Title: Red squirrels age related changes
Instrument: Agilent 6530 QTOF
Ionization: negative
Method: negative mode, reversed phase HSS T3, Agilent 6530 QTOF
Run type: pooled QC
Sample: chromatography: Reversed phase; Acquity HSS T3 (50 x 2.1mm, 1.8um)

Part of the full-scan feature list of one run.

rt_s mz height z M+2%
10 146.938 1.3e3 - -
28 180.974 1.5e3 - -
28 146.939 1.4e3 - -
29 197.807 2.2e3 - -
29 195.810 1.8e3 - -
29 208.960 1.3e3 - -
30 386.940 7.9e3 - -
30 388.938 4.0e3 - -
30 278.910 3.7e3 - -
30 164.927 3.7e3 - -
30 322.941 3.2e3 1 -
30 304.914 3.0e3 - -
30 418.894 2.6e3 - -
30 516.895 2.2e3 - -
30 376.912 2.2e3 - -
30 246.960 2.1e3 - -
30 390.928 2.1e3 - -
30 252.902 1.9e3 - -
30 280.906 1.9e3 - -
30 116.987 1.6e3 - -
30 254.899 1.5e3 - -
30 394.890 1.5e3 - -
30 161.042 1.4e3 - -
30 266.927 1.4e3 - -
30 518.898 1.3e3 - -
31 402.917 7.9e3 1 33
31 114.989 7.0e3 - -
31 387.940 3.6e3 - -
31 215.868 2.3e3 - -
31 115.990 1.3e3 - -
31 217.865 1.3e3 - -
31 340.946 6.4e3 - -
31 356.922 4.6e3 - -
31 216.937 4.0e3 - -
31 424.910 3.8e3 - -
31 284.923 2.7e3 - -
31 341.947 2.5e3 - -
31 218.935 2.1e3 - -
31 342.945 1.7e3 - -
32 242.943 8.0e3 - -
